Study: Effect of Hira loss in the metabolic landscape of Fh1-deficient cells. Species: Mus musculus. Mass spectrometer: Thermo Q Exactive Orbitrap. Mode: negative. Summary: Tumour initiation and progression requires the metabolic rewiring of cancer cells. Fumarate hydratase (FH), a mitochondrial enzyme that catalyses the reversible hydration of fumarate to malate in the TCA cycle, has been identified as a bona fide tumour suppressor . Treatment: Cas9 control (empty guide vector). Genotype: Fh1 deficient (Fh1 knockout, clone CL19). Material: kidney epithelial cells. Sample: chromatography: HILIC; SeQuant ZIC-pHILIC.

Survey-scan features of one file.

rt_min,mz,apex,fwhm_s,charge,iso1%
16.18,438.818,6.7e4,9,-,-
16.20,78.919,3.9e5,28,-,-
16.20,85.029,3.1e5,36,-,-
16.20,340.841,1.6e5,11,-,-
16.20,180.067,7.7e4,276,-,-
16.24,93.001,1.0e5,269,-,-
16.26,147.030,6.1e5,169,-,-
16.26,235.954,3.6e5,42,-,-
16.28,313.932,2.0e5,25,-,-
16.28,146.046,9.9e4,107,-,-
16.28,215.093,7.4e4,103,-,-
16.28,139.023,6.7e4,43,-,-
16.30,208.935,7.7e4,27,-,-
16.32,142.917,1.8e5,59,-,-
16.32,241.072,1.2e5,125,-,-
16.34,129.033,2.9e5,32,-,-
16.34,187.061,2.3e5,120,-,-
16.34,227.093,7.7e4,80,-,-
16.36,239.141,6.4e5,128,1,14
16.36,199.061,1.9e5,176,-,-
16.36,170.083,1.1e5,147,-,-
16.36,294.180,8.2e4,70,-,-
16.40,140.920,1.6e5,63,-,-
16.40,172.971,7.3e4,97,-,-
16.42,232.925,2.9e5,25,-,-
16.42,173.958,2.4e5,26,1,18
16.42,260.893,9.7e4,70,-,-
16.42,269.104,8.1e4,88,-,-
16.42,181.062,7.4e4,58,-,-
16.44,293.177,4.4e5,117,-,-
16.44,398.825,1.0e5,13,-,-
16.44,127.051,6.8e4,46,-,-
16.46,154.948,4.3e5,15,-,-
16.46,238.128,8.7e4,74,-,-
16.46,226.109,6.7e4,41,-,-
16.48,139.007,7.3e5,11,-,-
16.48,76.970,3.2e5,25,-,-
16.50,164.036,2.5e5,59,-,-
16.50,116.960,8.4e4,36,-,-
16.50,170.102,8.2e4,26,-,-
16.52,154.948,4.8e5,11,-,-
16.52,94.993,3.7e5,114,-,-
16.52,85.029,2.7e5,16,-,-
16.52,174.955,1.7e5,25,-,-
16.52,444.200,1.5e5,24,-,-
16.52,185.046,1.3e5,134,-,-
16.56,129.092,8.7e5,67,-,-
16.56,219.165,7.3e4,13,-,-
16.58,96.977,1.5e5,228,-,-
16.58,154.037,1.4e5,32,-,-
16.58,120.972,1.4e5,81,-,-
16.58,381.204,1.3e5,28,-,-
16.58,125.900,8.5e4,8,-,-
16.58,181.072,7.7e4,21,-,-
16.60,76.970,2.7e5,9,-,-
16.62,146.966,3.6e5,13,-,-
16.62,75.009,3.0e5,15,-,-
16.63,101.981,1.0e5,7,-,-
16.67,136.962,1.6e5,10,-,-
16.67,123.057,1.5e5,282,-,-
16.67,125.025,1.2e5,282,-,-
16.67,125.901,8.6e4,6,-,-
16.67,134.986,7.4e4,5,-,-
16.69,158.944,7.2e5,20,-,-
16.69,124.041,4.1e5,293,-,-
16.69,118.952,3.6e5,9,-,-
16.69,105.936,3.0e5,285,-,-
16.69,250.037,2.0e5,7,-,-
16.69,156.943,1.7e5,8,-,-
16.69,222.915,1.1e5,6,-,-
16.71,312.012,1.6e5,20,-,-
16.71,266.930,1.5e5,17,-,-
16.71,200.958,1.3e5,21,-,-
16.73,290.030,1.5e5,6,-,-
16.75,224.916,7.8e5,20,-,-
16.75,206.047,4.0e5,12,-,-
16.75,184.965,3.5e5,5,-,-
16.75,294.891,2.6e5,10,-,-
16.75,352.863,2.5e5,5,-,-
16.75,162.906,1.6e5,8,-,-
16.77,138.020,7.3e5,100,-,-
16.77,100.983,6.2e5,5,-,-
16.77,303.910,5.1e5,13,-,-
16.77,264.909,5.1e5,18,-,-
16.77,102.990,4.5e5,18,-,-
16.77,436.846,4.4e5,14,-,-
16.77,400.847,4.1e5,9,-,-
16.77,246.898,3.3e5,14,-,-
16.77,360.896,3.3e5,5,-,-
16.77,188.930,3.1e5,8,-,-
16.77,304.902,2.3e5,7,-,-
16.77,113.024,2.2e5,9,-,-
16.77,74.962,1.1e5,7,-,-
16.79,168.973,7.7e5,17,-,-
16.79,686.278,6.4e5,8,-,-
16.79,73.727,5.5e5,14,-,-
16.79,580.314,5.4e5,13,2,62
16.79,732.095,5.2e5,6,-,-
16.79,568.834,4.9e5,11,-,-
16.79,548.830,4.6e5,10,-,-
16.79,347.878,4.5e5,10,-,-
16.79,270.929,3.9e5,11,-,-
16.79,271.938,3.9e5,14,-,-
16.79,250.940,3.7e5,13,-,-
16.79,495.842,3.6e5,10,-,-
16.79,396.862,3.1e5,14,-,-
16.79,363.887,3.1e5,10,-,-
16.79,110.217,2.8e5,9,-,-
16.79,780.763,2.4e5,6,-,-
16.79,571.822,2.4e5,9,-,-
16.79,86.973,2.3e5,10,-,-
16.79,323.884,1.3e5,7,-,-
16.79,845.226,1.0e5,7,-,-
16.81,468.856,9.0e5,11,-,-
16.81,666.282,8.1e5,9,2,76
16.81,100.988,8.1e5,8,-,-
16.81,719.264,6.5e5,8,2,106
16.81,295.406,6.5e5,13,-,-
16.81,370.873,5.9e5,14,-,-
16.81,754.083,5.4e5,9,-,-
16.81,792.244,5.3e5,6,-,-
16.81,683.440,4.9e5,8,-,-
16.81,897.705,4.9e5,7,-,-
16.81,760.755,4.4e5,8,-,-
16.81,789.406,4.2e5,6,-,-
16.81,739.260,4.0e5,8,-,-
16.81,82.973,3.6e5,21,-,-
16.81,383.890,2.8e5,9,-,-
16.81,522.865,2.6e5,8,-,-
16.81,85.986,2.3e5,9,-,-
16.81,838.057,1.3e5,9,-,-
16.81,315.402,1.3e5,10,-,-
16.81,142.983,1.3e5,17,-,-
16.81,153.202,1.2e5,10,-,-
16.81,70.312,1.1e5,8,-,-
16.81,290.933,1.0e5,13,-,-
16.83,81.991,8.1e5,10,-,-
16.83,100.219,7.7e5,11,-,-
16.83,83.726,6.3e5,13,-,-
16.83,449.862,6.2e5,11,-,-
16.83,505.849,5.5e5,10,-,-
16.83,633.296,5.3e5,9,2,92
16.83,82.974,5.2e5,20,-,-
16.83,237.933,5.2e5,15,-,-
16.83,482.872,5.1e5,10,-,-
16.83,864.719,4.9e5,9,-,-
16.83,489.855,4.5e5,11,-,-
16.83,297.915,3.9e5,11,-,-
16.83,462.870,3.8e5,9,-,-
16.83,191.951,3.2e5,15,-,-
16.83,408.885,3.0e5,9,-,-
16.83,454.353,2.8e5,7,-,-
16.83,99.006,2.8e5,14,-,-
16.83,683.775,1.3e5,7,-,-
16.83,126.710,1.3e5,9,-,-
16.83,825.229,1.2e5,6,-,-
16.83,78.230,1.1e5,13,-,-
16.83,71.983,1.1e5,17,-,-
16.83,254.931,1.1e5,13,-,-
16.85,84.991,9.0e5,16,-,-
16.85,150.963,8.1e5,15,-,-
16.85,696.778,7.6e5,9,-,-
16.85,707.771,7.3e5,9,-,-
16.85,877.710,7.0e5,9,-,-
16.85,537.834,6.3e5,9,-,-
16.85,182.989,6.2e5,15,-,-
16.85,749.762,5.7e5,6,-,-
16.85,643.798,5.5e5,9,-,-
16.85,674.798,5.0e5,7,-,-
16.85,621.816,4.9e5,8,-,-
16.85,431.869,4.8e5,10,-,-
16.85,124.972,4.2e5,10,-,-
16.85,330.881,3.7e5,18,-,-
16.85,100.002,3.6e5,9,-,-
16.85,772.245,3.5e5,9,2,90
16.85,555.827,3.2e5,10,-,-
16.85,641.779,3.1e5,11,-,-
16.85,420.865,3.1e5,7,-,-
16.85,286.891,2.8e5,11,-,-
16.85,855.727,2.4e5,8,-,-
16.85,486.855,1.7e5,8,-,-
16.85,91.972,1.5e5,10,-,-
16.85,73.978,1.4e5,10,-,-
16.85,377.984,1.2e5,18,-,-
16.85,205.966,1.2e5,9,-,-
16.85,76.200,1.0e5,9,-,-
16.87,162.954,7.3e5,9,-,-
16.87,560.317,7.2e5,9,-,-
16.87,614.802,6.6e5,11,-,-
16.87,164.978,5.0e5,15,-,-
16.87,588.837,2.8e5,6,-,-
16.87,125.981,2.6e5,11,-,-
16.87,211.953,2.6e5,15,-,-
16.87,574.821,2.4e5,7,-,-
16.87,769.771,2.2e5,8,-,-
16.87,180.971,1.3e5,13,-,-
16.87,185.976,1.0e5,15,-,-
16.89,123.971,5.0e5,16,-,-
16.89,82.975,4.0e5,7,-,-
16.89,199.956,3.8e5,5,-,-
